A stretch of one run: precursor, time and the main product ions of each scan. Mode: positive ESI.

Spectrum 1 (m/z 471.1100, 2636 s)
	peak 116.051 42
	peak 121.012 60
	peak 128.143 17
	peak 137.008 17
	peak 142.942 20
	peak 153.003 23
	peak 153.915 18
	peak 172.115 53
	peak 173.119 19
	peak 174.081 26
	peak 188.070 17
	peak 189.024 22
	peak 201.162 15
	peak 249.184 21
	peak 289.156 16
	peak 299.051 20
	peak 303.119 20
	peak 303.196 18
	peak 339.158 18
	peak 361.396 19
	peak 391.321 17
	peak 393.188 17
	peak 410.257 17
	peak 412.884 17
	peak 425.360 18
	peak 431.341 20
	peak 446.760 20
	peak 457.400 22
	peak 467.795 19
	peak 467.984 20
	peak 468.306 22
	peak 468.798 17
	peak 469.284 22
	peak 469.333 33
	peak 469.385 91
	peak 471.106 100

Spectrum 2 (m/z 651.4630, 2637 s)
	peak 161.131 38
	peak 226.947 37
	peak 258.187 38
	peak 275.033 36
	peak 284.299 44
	peak 305.187 65
	peak 313.252 37
	peak 315.191 43
	peak 317.182 46
	peak 319.222 42
	peak 356.288 43
	peak 368.200 60
	peak 369.786 39
	peak 385.368 44
	peak 393.220 48
	peak 396.214 45
	peak 434.951 66
	peak 458.102 43
	peak 475.362 57
	peak 501.412 46
	peak 505.352 55
	peak 511.325 55
	peak 539.336 42
	peak 550.381 55
	peak 557.595 45
	peak 586.429 39
	peak 587.494 38
	peak 608.411 37
	peak 614.401 58
	peak 630.620 47
	peak 647.441 40
	peak 648.429 78
	peak 648.472 85
	peak 649.451 72
	peak 649.615 43
	peak 651.464 100

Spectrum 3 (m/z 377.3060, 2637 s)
	peak 47.910 35
	peak 190.130 30
	peak 199.111 44
	peak 223.090 38
	peak 230.159 32
	peak 234.165 30
	peak 265.133 35
	peak 306.174 37
	peak 334.660 14
	peak 335.370 36
	peak 339.165 37
	peak 340.156 36
	peak 371.877 31
	peak 375.187 42
	peak 375.243 35
	peak 375.287 100
	peak 375.321 86
	peak 377.301 99

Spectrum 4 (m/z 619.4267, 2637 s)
	peak 140.084 42
	peak 146.113 37
	peak 164.920 36
	peak 205.085 32
	peak 206.098 30
	peak 210.112 31
	peak 224.095 34
	peak 236.059 31
	peak 253.187 27
	peak 265.113 38
	peak 280.179 31
	peak 315.198 32
	peak 340.188 32
	peak 341.271 37
	peak 347.249 29
	peak 353.175 32
	peak 387.295 41
	peak 400.363 40
	peak 408.760 48
	peak 414.263 29
	peak 451.951 46
	peak 477.246 43
	peak 485.349 35
	peak 493.352 32
	peak 507.241 39
	peak 517.225 40
	peak 532.370 37
	peak 545.253 36
	peak 547.263 28
	peak 553.301 33
	peak 564.251 31
	peak 617.234 39
	peak 617.419 100
	peak 617.473 54
	peak 617.550 31
	peak 619.435 56

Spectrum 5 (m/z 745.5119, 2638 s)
	peak 56.048 10
	peak 159.138 9
	peak 167.070 8
	peak 233.143 10
	peak 233.189 15
	peak 244.164 10
	peak 267.173 12
	peak 286.998 15
	peak 302.095 10
	peak 303.195 10
	peak 321.137 8
	peak 322.714 10
	peak 359.976 11
	peak 403.245 14
	peak 426.283 10
	peak 450.260 9
	peak 489.349 8
	peak 490.348 9
	peak 523.463 11
	peak 527.082 9
	peak 577.427 10
	peak 582.874 12
	peak 597.038 10
	peak 605.536 15
	peak 607.268 11
	peak 619.741 15
	peak 629.210 12
	peak 663.321 9
	peak 671.409 10
	peak 698.659 9
	peak 742.468 13
	peak 742.539 11
	peak 743.325 17
	peak 743.461 10
	peak 743.557 15
	peak 745.508 100

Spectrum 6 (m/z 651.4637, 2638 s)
	peak 117.089 32
	peak 130.156 33
	peak 146.117 33
	peak 169.053 28
	peak 178.121 40
	peak 213.112 37
	peak 258.186 39
	peak 263.254 49
	peak 266.283 42
	peak 319.229 32
	peak 347.204 36
	peak 347.267 37
	peak 373.201 29
	peak 375.217 39
	peak 385.227 45
	peak 404.688 27
	peak 431.262 30
	peak 456.371 43
	peak 469.366 36
	peak 479.312 43
	peak 481.356 38
	peak 490.313 38
	peak 495.320 27
	peak 536.581 36
	peak 573.353 31
	peak 586.361 29
	peak 586.425 28
	peak 612.464 30
	peak 647.962 31
	peak 648.432 100
	peak 648.792 34
	peak 648.939 35
	peak 649.351 28
	peak 649.410 36
	peak 649.444 93
	peak 649.479 55

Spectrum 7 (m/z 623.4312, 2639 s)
	peak 137.054 32
	peak 138.071 48
	peak 142.068 45
	peak 146.065 42
	peak 189.073 27
	peak 205.095 33
	peak 207.095 30
	peak 218.162 28
	peak 219.117 27
	peak 298.198 29
	peak 311.294 33
	peak 315.219 32
	peak 335.249 27
	peak 341.359 27
	peak 343.106 40
	peak 354.237 30
	peak 364.154 27
	peak 371.167 39
	peak 387.220 36
	peak 409.263 30
	peak 417.366 27
	peak 451.984 34
	peak 460.224 30
	peak 462.728 27
	peak 489.235 39
	peak 496.351 28
	peak 522.358 39
	peak 554.335 33
	peak 556.500 36
	peak 559.389 27
	peak 562.220 32
	peak 620.222 31
	peak 620.509 35
	peak 621.386 38
	peak 621.437 58
	peak 623.436 100

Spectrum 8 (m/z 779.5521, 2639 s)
	peak 118.122 80
	peak 122.095 86
	peak 125.002 45
	peak 146.120 43
	peak 164.014 43
	peak 179.139 48
	peak 184.076 41
	peak 252.270 38
	peak 276.122 34
	peak 321.201 40
	peak 365.989 38
	peak 371.163 34
	peak 374.177 45
	peak 415.292 33
	peak 489.357 37
	peak 527.331 100
	peak 567.102 47
	peak 606.166 33
	peak 611.454 66
	peak 614.159 44
	peak 618.483 38
	peak 622.626 41
	peak 631.647 43
	peak 645.281 38
	peak 647.562 39
	peak 664.361 35
	peak 710.464 38
	peak 711.121 56
	peak 745.460 34
	peak 764.863 35
	peak 766.652 43
	peak 775.588 46
	peak 776.380 44
	peak 776.505 82
	peak 776.585 41
	peak 777.570 69

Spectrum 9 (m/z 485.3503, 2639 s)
	peak 121.946 9
	peak 129.983 8
	peak 137.059 8
	peak 149.012 10
	peak 168.033 8
	peak 173.119 9
	peak 188.103 9
	peak 204.098 11
	peak 205.117 8
	peak 217.135 11
	peak 220.070 9
	peak 243.080 10
	peak 246.144 9
	peak 250.750 8
	peak 256.082 8
	peak 289.332 8
	peak 293.208 8
	peak 295.146 11
	peak 340.162 10
	peak 362.164 9
	peak 377.300 10
	peak 385.215 8
	peak 403.337 8
	peak 421.288 9
	peak 423.188 10
	peak 439.317 8
	peak 444.728 9
	peak 445.378 8
	peak 455.208 8
	peak 464.378 9
	peak 482.342 9
	peak 483.260 10
	peak 483.285 9
	peak 483.316 10
	peak 483.349 16
	peak 485.345 100

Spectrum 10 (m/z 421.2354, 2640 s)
	peak 67.100 28
	peak 121.887 39
	peak 195.068 34
	peak 209.130 37
	peak 223.060 13
	peak 232.879 26
	peak 235.155 41
	peak 248.070 32
	peak 248.221 37
	peak 305.148 23
	peak 321.147 37
	peak 330.290 30
	peak 342.359 38
	peak 350.287 23
	peak 351.066 13
	peak 352.409 14
	peak 353.250 53
	peak 354.240 42
	peak 354.810 29
	peak 356.261 35
	peak 359.274 28
	peak 370.153 44
	peak 418.321 22
	peak 419.267 22
	peak 419.306 71
	peak 421.234 100

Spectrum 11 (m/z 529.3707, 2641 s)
	peak 122.102 16
	peak 168.172 12
	peak 171.016 13
	peak 195.104 11
	peak 206.021 11
	peak 220.846 13
	peak 249.146 18
	peak 278.169 17
	peak 288.284 9
	peak 325.216 17
	peak 331.223 11
	peak 339.212 11
	peak 342.900 13
	peak 371.244 13
	peak 397.285 9
	peak 431.328 23
	peak 461.181 13
	peak 463.197 20
	peak 463.349 10
	peak 466.286 13
	peak 487.361 12
	peak 488.522 9
	peak 489.872 15
	peak 490.366 12
	peak 508.415 10
	peak 512.319 12
	peak 516.343 9
	peak 523.681 11
	peak 526.311 17
	peak 526.378 18
	peak 526.818 9
	peak 526.849 11
	peak 527.348 10
	peak 527.382 15
	peak 527.457 13
	peak 529.369 100

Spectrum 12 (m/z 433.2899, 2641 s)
	peak 129.986 31
	peak 133.102 30
	peak 158.967 38
	peak 172.074 32
	peak 172.110 38
	peak 173.114 34
	peak 179.004 37
	peak 186.090 29
	peak 189.103 30
	peak 203.139 30
	peak 211.032 32
	peak 216.120 30
	peak 217.141 32
	peak 226.954 61
	peak 244.170 37
	peak 258.151 32
	peak 263.099 35
	peak 280.129 34
	peak 327.225 33
	peak 331.151 28
	peak 345.369 32
	peak 346.171 32
	peak 348.180 42
	peak 349.220 32
	peak 350.202 30
	peak 358.173 54
	peak 376.957 32
	peak 377.242 32
	peak 389.211 32
	peak 401.223 32
	peak 415.921 30
	peak 417.253 33
	peak 426.172 35
	peak 431.270 28
	peak 431.315 65
	peak 433.286 100

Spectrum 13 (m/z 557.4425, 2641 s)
	peak 95.086 19
	peak 129.988 19
	peak 133.065 17
	peak 165.915 17
	peak 175.108 16
	peak 176.112 24
	peak 178.167 20
	peak 218.112 20
	peak 230.113 22
	peak 301.183 19
	peak 308.123 18
	peak 312.882 22
	peak 313.189 27
	peak 314.217 22
	peak 325.213 18
	peak 353.253 18
	peak 354.246 20
	peak 376.814 25
	peak 390.334 22
	peak 394.380 25
	peak 459.372 16
	peak 472.232 16
	peak 511.325 19
	peak 537.213 19
	peak 553.890 18
	peak 554.366 24
	peak 554.877 17
	peak 555.023 16
	peak 555.230 16
	peak 555.369 20
	peak 555.464 18
	peak 555.516 21
	peak 555.872 21
	peak 557.437 100

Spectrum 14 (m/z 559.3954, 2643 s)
	peak 134.999 13
	peak 141.084 12
	peak 156.193 23
	peak 188.105 15
	peak 209.109 17
	peak 210.183 18
	peak 217.102 14
	peak 268.162 15
	peak 279.317 15
	peak 353.258 22
	peak 423.053 19
	peak 455.334 16
	peak 456.965 12
	peak 473.317 13
	peak 490.378 13
	peak 495.368 14
	peak 502.329 21
	peak 513.440 13
	peak 543.324 14
	peak 556.370 14
	peak 556.383 18
	peak 556.471 12
	peak 557.256 36
	peak 557.291 28
	peak 557.330 13
	peak 557.433 100
	peak 557.523 15
	peak 559.391 69

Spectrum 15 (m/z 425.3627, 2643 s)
	peak 112.908 50
	peak 133.053 33
	peak 135.045 47
	peak 144.074 42
	peak 149.043 75
	peak 150.055 46
	peak 151.034 37
	peak 151.158 36
	peak 167.057 31
	peak 168.050 38
	peak 173.095 34
	peak 173.124 42
	peak 191.121 51
	peak 267.180 42
	peak 282.280 37
	peak 298.215 5
	peak 310.904 47
	peak 354.247 10
	peak 355.131 36
	peak 381.391 38
	peak 385.230 42
	peak 403.333 12
	peak 408.345 36
	peak 408.900 19
	peak 423.195 50
	peak 423.282 91
	peak 423.331 19
	peak 425.360 100

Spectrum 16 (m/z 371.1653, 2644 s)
	peak 107.085 20
	peak 107.965 18
	peak 111.062 14
	peak 119.086 15
	peak 120.086 16
	peak 123.046 27
	peak 128.003 2
	peak 131.147 9
	peak 140.147 14
	peak 149.063 15
	peak 199.125 17
	peak 205.045 15
	peak 217.205 16
	peak 242.042 8
	peak 310.305 14
	peak 324.324 16
	peak 346.952 13
	peak 349.190 15
	peak 352.311 13
	peak 368.215 8
	peak 368.280 19
	peak 368.425 16
	peak 369.028 2
	peak 369.177 9
	peak 369.237 12
	peak 369.301 17
	peak 369.410 16
	peak 369.449 12
	peak 371.163 100

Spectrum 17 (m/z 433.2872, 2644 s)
	peak 121.099 16
	peak 158.966 22
	peak 169.047 18
	peak 186.087 19
	peak 188.111 24
	peak 203.110 15
	peak 208.761 21
	peak 210.986 19
	peak 216.130 30
	peak 217.137 20
	peak 218.123 20
	peak 226.955 33
	peak 227.960 21
	peak 229.953 18
	peak 231.095 16
	peak 231.147 31
	peak 237.111 18
	peak 247.019 16
	peak 261.135 18
	peak 266.001 16
	peak 327.228 15
	peak 348.187 18
	peak 349.197 18
	peak 351.201 21
	peak 359.184 17
	peak 361.198 21
	peak 369.200 22
	peak 371.228 16
	peak 389.220 23
	peak 393.271 16
	peak 421.896 16
	peak 430.300 16
	peak 431.172 22
	peak 431.307 48
	peak 431.388 18
	peak 433.283 100

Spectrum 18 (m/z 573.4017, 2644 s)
	peak 151.114 9
	peak 171.120 10
	peak 188.037 8
	peak 227.157 11
	peak 262.129 9
	peak 265.039 10
	peak 278.222 9
	peak 281.135 7
	peak 291.181 7
	peak 311.115 8
	peak 311.294 7
	peak 315.141 7
	peak 371.164 8
	peak 396.215 8
	peak 405.229 9
	peak 408.185 10
	peak 439.158 8
	peak 485.378 8
	peak 502.320 9
	peak 504.400 12
	peak 507.129 23
	peak 507.437 8
	peak 510.079 7
	peak 531.236 7
	peak 536.022 8
	peak 536.374 9
	peak 553.403 8
	peak 570.712 9
	peak 570.850 19
	peak 571.078 12
	peak 571.378 13
	peak 571.436 7
	peak 571.469 7
	peak 571.525 11
	peak 573.398 100

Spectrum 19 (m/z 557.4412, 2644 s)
	peak 138.064 28
	peak 153.146 23
	peak 177.125 20
	peak 184.066 20
	peak 185.133 15
	peak 207.021 17
	peak 224.139 27
	peak 235.121 38
	peak 270.061 18
	peak 279.165 20
	peak 314.287 17
	peak 322.135 16
	peak 330.893 18
	peak 345.305 16
	peak 348.202 19
	peak 353.244 16
	peak 364.017 19
	peak 364.192 16
	peak 398.220 21
	peak 411.200 14
	peak 474.976 18
	peak 489.229 26
	peak 503.337 19
	peak 522.403 19
	peak 538.472 16
	peak 545.384 21
	peak 554.370 16
	peak 554.873 18
	peak 555.368 17
	peak 555.409 20
	peak 555.467 31
	peak 555.844 20
	peak 557.436 100

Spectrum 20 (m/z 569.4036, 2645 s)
	peak 136.891 36
	peak 137.057 40
	peak 158.959 43
	peak 201.094 46
	peak 263.942 33
	peak 268.237 52
	peak 283.100 49
	peak 283.257 43
	peak 287.153 35
	peak 288.162 47
	peak 291.946 45
	peak 307.264 36
	peak 361.664 37
	peak 362.925 43
	peak 417.370 100
	peak 432.924 35
	peak 439.316 41
	peak 439.354 61
	peak 451.214 36
	peak 454.355 33
	peak 486.361 44
	peak 497.371 34
	peak 498.290 54
	peak 498.383 37
	peak 503.368 32
	peak 523.326 34
	peak 532.819 56
	peak 532.856 38
	peak 554.388 39
	peak 563.041 41
	peak 566.292 32
	peak 566.446 57
	peak 566.842 38
	peak 567.382 69

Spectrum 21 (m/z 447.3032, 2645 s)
	peak 146.074 26
	peak 176.102 30
	peak 188.104 22
	peak 201.122 34
	peak 202.120 39
	peak 216.135 37
	peak 228.141 30
	peak 230.155 58
	peak 245.168 25
	peak 256.263 30
	peak 259.168 22
	peak 265.278 22
	peak 270.869 30
	peak 282.180 22
	peak 293.191 30
	peak 296.192 22
	peak 307.313 22
	peak 321.147 22
	peak 326.027 22
	peak 335.173 30
	peak 345.202 28
	peak 358.174 23
	peak 360.185 26
	peak 370.214 22
	peak 373.189 25
	peak 382.296 23
	peak 387.212 24
	peak 389.223 100
	peak 390.220 49
	peak 391.231 22
	peak 402.252 23
	peak 403.229 26
	peak 404.244 30
	peak 431.272 24
	peak 444.311 54
	peak 447.301 75

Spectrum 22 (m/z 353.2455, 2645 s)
	peak 96.089 10
	peak 97.049 12
	peak 131.092 12
	peak 199.942 9
	peak 222.045 15
	peak 249.152 10
	peak 249.278 3
	peak 267.190 4
	peak 277.164 8
	peak 289.257 11
	peak 308.297 12
	peak 313.280 5
	peak 319.144 11
	peak 323.726 6
	peak 331.303 10
	peak 333.304 8
	peak 338.191 10
	peak 338.337 13
	peak 351.197 10
	peak 351.204 24
	peak 351.282 13
	peak 351.707 8
	peak 353.242 100

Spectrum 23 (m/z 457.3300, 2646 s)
	peak 107.041 12
	peak 133.076 16
	peak 138.004 22
	peak 161.101 14
	peak 163.073 9
	peak 175.087 13
	peak 197.053 13
	peak 197.129 18
	peak 221.112 17
	peak 314.266 10
	peak 321.925 16
	peak 334.059 9
	peak 341.006 13
	peak 371.163 14
	peak 391.292 16
	peak 413.260 12
	peak 414.263 13
	peak 438.404 16
	peak 442.336 16
	peak 446.419 4
	peak 454.370 14
	peak 455.207 14
	peak 455.265 22
	peak 455.319 38
	peak 457.329 100

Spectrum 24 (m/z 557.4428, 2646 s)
	peak 125.102 18
	peak 134.069 20
	peak 176.984 21
	peak 198.979 25
	peak 226.948 23
	peak 246.048 20
	peak 286.099 15
	peak 355.252 17
	peak 400.283 26
	peak 424.138 18
	peak 428.524 20
	peak 439.158 18
	peak 448.300 17
	peak 457.408 14
	peak 489.252 16
	peak 490.216 28
	peak 501.269 21
	peak 513.378 20
	peak 514.378 23
	peak 516.320 24
	peak 518.347 16
	peak 541.064 18
	peak 546.384 21
	peak 552.566 14
	peak 553.880 28
	peak 554.389 24
	peak 554.540 19
	peak 555.371 44
	peak 555.415 17
	peak 555.432 25
	peak 555.470 24
	peak 555.553 20
	peak 555.851 32
	peak 557.444 100

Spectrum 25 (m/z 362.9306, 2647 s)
	peak 158.965 67
	peak 168.841 43
	peak 172.110 47
	peak 219.112 19
	peak 226.950 100
	peak 229.188 27
	peak 234.917 10
	peak 293.055 47
	peak 300.293 33
	peak 321.187 38
	peak 360.320 29
	peak 361.166 36
	peak 361.245 26
	peak 361.330 38

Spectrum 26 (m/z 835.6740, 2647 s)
	peak 146.982 23
	peak 168.115 29
	peak 173.077 74
	peak 184.074 75
	peak 208.027 27
	peak 247.823 39
	peak 297.031 41
	peak 363.225 27
	peak 393.188 23
	peak 437.260 30
	peak 447.349 25
	peak 454.300 28
	peak 484.293 23
	peak 580.284 24
	peak 612.463 27
	peak 627.276 29
	peak 628.557 28
	peak 651.458 30
	peak 652.604 100
	peak 653.468 23
	peak 653.616 49
	peak 654.611 37
	peak 654.728 31
	peak 700.337 28
	peak 723.464 24
	peak 771.495 25
	peak 775.461 28
	peak 776.585 23
	peak 786.522 30
	peak 794.339 24
	peak 818.473 24
	peak 832.567 39
	peak 832.703 35
	peak 833.521 41
	peak 833.608 24
	peak 835.666 49

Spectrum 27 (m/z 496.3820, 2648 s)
	peak 105.073 30
	peak 123.093 36
	peak 149.007 31
	peak 158.093 40
	peak 161.098 31
	peak 162.054 32
	peak 174.086 32
	peak 180.978 31
	peak 188.105 100
	peak 190.091 43
	peak 202.131 28
	peak 216.136 24
	peak 217.147 43
	peak 218.154 29
	peak 226.949 27
	peak 234.148 93
	peak 270.317 35
	peak 280.169 33
	peak 284.189 29
	peak 300.231 28
	peak 314.254 26
	peak 324.224 31
	peak 327.246 23
	peak 356.220 29
	peak 362.929 30
	peak 364.139 23
	peak 372.251 25
	peak 391.207 28
	peak 428.273 27
	peak 475.396 40
	peak 481.342 45
	peak 493.315 26
	peak 494.285 34
	peak 494.403 30
	peak 494.577 31
	peak 496.376 71

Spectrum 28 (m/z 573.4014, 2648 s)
	peak 116.073 28
	peak 122.071 24
	peak 151.073 21
	peak 162.997 15
	peak 177.011 16
	peak 213.028 18
	peak 223.098 22
	peak 232.145 20
	peak 274.137 20
	peak 282.274 15
	peak 287.919 18
	peak 295.222 20
	peak 303.161 18
	peak 371.152 21
	peak 371.166 19
	peak 391.274 22
	peak 467.313 17
	peak 489.323 19
	peak 492.169 17
	peak 525.326 16
	peak 535.274 19
	peak 559.395 28
	peak 566.170 21
	peak 569.842 22
	peak 570.361 24
	peak 570.398 20
	peak 570.532 21
	peak 570.856 27
	peak 571.320 22
	peak 571.394 37
	peak 571.464 39
	peak 571.550 19
	peak 573.395 100

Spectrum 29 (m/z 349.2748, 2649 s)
	peak 107.087 58
	peak 109.105 47
	peak 121.084 40
	peak 164.111 52
	peak 241.832 38
	peak 249.143 9
	peak 251.128 41
	peak 264.049 35
	peak 279.095 48
	peak 291.185 36
	peak 294.825 45
	peak 347.182 52
	peak 347.223 54
	peak 347.249 44
	peak 347.286 46
	peak 349.271 100

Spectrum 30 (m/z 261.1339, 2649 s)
	peak 244.152 78
	peak 245.116 76
	peak 249.121 40
	peak 259.105 67
	peak 259.153 100
	peak 259.284 76

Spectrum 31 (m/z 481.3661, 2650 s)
	peak 173.145 55
	peak 174.007 46
	peak 175.106 31
	peak 240.924 46
	peak 259.166 40
	peak 323.290 18
	peak 329.239 33
	peak 340.008 25
	peak 345.262 63
	peak 349.908 33
	peak 362.865 46
	peak 368.968 33
	peak 381.275 57
	peak 382.278 51
	peak 385.770 31
	peak 395.286 44
	peak 413.196 34
	peak 417.297 33
	peak 422.375 39
	peak 439.148 26
	peak 439.338 29
	peak 440.131 23
	peak 447.072 44
	peak 464.390 20
	peak 466.222 18
	peak 473.331 18
	peak 479.160 18
	peak 479.207 36
	peak 479.338 59
	peak 479.352 100
	peak 481.363 80

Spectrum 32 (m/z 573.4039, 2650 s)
	peak 147.122 16
	peak 198.124 16
	peak 218.156 16
	peak 232.136 17
	peak 232.167 16
	peak 233.140 19
	peak 249.171 26
	peak 269.014 19
	peak 310.141 20
	peak 327.236 23
	peak 331.144 18
	peak 371.168 25
	peak 379.413 16
	peak 399.246 20
	peak 401.227 17
	peak 438.709 15
	peak 439.156 24
	peak 478.103 18
	peak 489.455 18
	peak 507.127 23
	peak 529.327 21
	peak 532.508 16
	peak 535.274 19
	peak 538.302 24
	peak 544.513 20
	peak 555.455 21
	peak 558.337 16
	peak 569.370 23
	peak 569.863 15
	peak 570.352 21
	peak 570.408 40
	peak 571.174 16
	peak 571.391 24
	peak 571.427 17
	peak 571.564 16
	peak 573.398 100

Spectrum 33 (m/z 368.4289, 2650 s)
	peak 109.103 58
	peak 114.099 48
	peak 147.115 43
	peak 193.123 27
	peak 213.074 39
	peak 227.055 65
	peak 233.119 42
	peak 237.114 58
	peak 255.080 52
	peak 296.268 44
	peak 301.211 62
	peak 308.193 34
	peak 326.222 39
	peak 345.998 27
	peak 349.261 18
	peak 352.312 44
	peak 366.298 47
	peak 368.424 100

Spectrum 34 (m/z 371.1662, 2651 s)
	peak 119.092 68
	peak 124.110 58
	peak 132.103 55
	peak 148.947 40
	peak 162.845 48
	peak 200.145 45
	peak 242.157 49
	peak 265.794 49
	peak 278.962 64
	peak 305.159 45
	peak 330.239 52
	peak 346.057 44
	peak 361.291 18
	peak 368.215 23
	peak 368.423 78
	peak 368.448 56
	peak 369.204 41
	peak 369.270 100
	peak 369.304 58
	peak 369.361 47
	peak 369.399 58
	peak 369.430 49

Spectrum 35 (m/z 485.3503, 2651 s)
	peak 202.128 28
	peak 215.126 20
	peak 217.141 16
	peak 218.121 22
	peak 222.905 28
	peak 226.115 21
	peak 226.824 18
	peak 227.811 20
	peak 237.120 19
	peak 273.939 18
	peak 306.909 20
	peak 353.238 19
	peak 383.363 28
	peak 401.243 29
	peak 417.289 12
	peak 418.366 19
	peak 423.406 24
	peak 425.381 28
	peak 426.271 16
	peak 438.267 15
	peak 438.346 15
	peak 441.308 18
	peak 481.365 21
	peak 481.566 15
	peak 482.338 20
	peak 482.364 32
	peak 482.920 22
	peak 483.293 71
	peak 483.338 17
	peak 483.374 69
	peak 485.345 100

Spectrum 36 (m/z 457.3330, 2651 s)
	peak 135.078 25
	peak 137.010 46
	peak 150.051 62
	peak 153.003 73
	peak 157.102 41
	peak 175.148 43
	peak 177.104 44
	peak 183.136 46
	peak 194.050 54
	peak 197.982 41
	peak 258.983 35
	peak 259.124 48
	peak 316.142 37
	peak 348.236 30
	peak 355.072 56
	peak 364.363 57
	peak 371.271 41
	peak 385.422 53
	peak 387.256 71
	peak 387.737 30
	peak 387.769 30
	peak 390.346 34
	peak 391.266 48
	peak 391.294 48
	peak 399.243 65
	peak 413.119 32
	peak 413.272 39
	peak 415.326 48
	peak 416.318 52
	peak 441.237 54
	peak 454.317 46
	peak 454.788 43
	peak 455.229 43
	peak 455.267 53
	peak 455.310 100
	peak 455.336 46

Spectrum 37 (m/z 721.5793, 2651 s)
	peak 143.106 21
	peak 191.130 17
	peak 202.120 22
	peak 218.112 17
	peak 253.143 20
	peak 293.208 17
	peak 306.087 16
	peak 315.216 15
	peak 331.730 24
	peak 368.238 18
	peak 371.166 30
	peak 397.269 15
	peak 421.660 16
	peak 426.288 19
	peak 440.331 21
	peak 441.977 15
	peak 461.289 19
	peak 462.288 17
	peak 476.300 17
	peak 479.656 17
	peak 483.283 15
	peak 493.282 16
	peak 527.357 16
	peak 540.834 22
	peak 568.482 19
	peak 599.476 15
	peak 603.368 17
	peak 685.433 100
	peak 685.502 18
	peak 686.440 34
	peak 701.981 17
	peak 709.161 15
	peak 717.511 19
	peak 719.370 19
	peak 719.530 24
	peak 719.586 22

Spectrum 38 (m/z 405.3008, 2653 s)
	peak 122.058 36
	peak 127.149 28
	peak 184.074 24
	peak 185.082 36
	peak 191.127 37
	peak 231.131 31
	peak 264.272 45
	peak 274.100 31
	peak 336.102 29
	peak 339.163 25
	peak 339.284 34
	peak 340.155 28
	peak 349.198 26
	peak 360.225 34
	peak 360.346 39
	peak 373.174 32
	peak 381.236 20
	peak 381.279 34
	peak 390.319 21
	peak 393.464 16
	peak 398.348 33
	peak 398.840 28
	peak 402.308 31
	peak 402.762 42
	peak 403.162 22
	peak 403.250 21
	peak 403.313 100
	peak 405.298 78

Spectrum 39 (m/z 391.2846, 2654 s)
	peak 126.054 8
	peak 130.008 7
	peak 134.099 7
	peak 136.076 24
	peak 149.019 7
	peak 154.088 6
	peak 167.055 8
	peak 172.008 8
	peak 184.071 8
	peak 195.774 8
	peak 201.843 9
	peak 211.776 6
	peak 218.938 8
	peak 234.210 7
	peak 265.165 7
	peak 293.154 9
	peak 305.204 8
	peak 313.065 8
	peak 323.214 8
	peak 323.250 6
	peak 324.811 12
	peak 325.204 7
	peak 326.216 8
	peak 327.220 16
	peak 332.264 7
	peak 343.217 7
	peak 350.068 9
	peak 369.113 7
	peak 380.665 6
	peak 388.297 11
	peak 389.205 7
	peak 389.262 7
	peak 389.306 7
	peak 391.284 100

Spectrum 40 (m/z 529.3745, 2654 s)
	peak 150.133 92
	peak 171.105 40
	peak 195.894 48
	peak 216.133 60
	peak 246.145 52
	peak 260.901 72
	peak 261.142 43
	peak 335.140 77
	peak 336.168 51
	peak 356.250 43
	peak 393.200 55
	peak 416.314 75
	peak 433.107 94
	peak 441.199 62
	peak 449.185 82
	peak 461.330 54
	peak 462.331 51
	peak 463.209 49
	peak 471.260 82
	peak 471.342 51
	peak 483.348 60
	peak 497.385 48
	peak 505.249 57
	peak 505.307 52
	peak 512.302 51
	peak 524.487 68
	peak 526.339 58
	peak 526.392 57
	peak 526.462 43
	peak 526.836 62
	peak 527.274 43
	peak 527.319 78
	peak 527.373 100
	peak 527.444 62

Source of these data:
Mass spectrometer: maXis
Material: plant feed
Dose: 8 mg per 100 uL
Run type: medium control
Study: Autism MIA mouse model 20140808
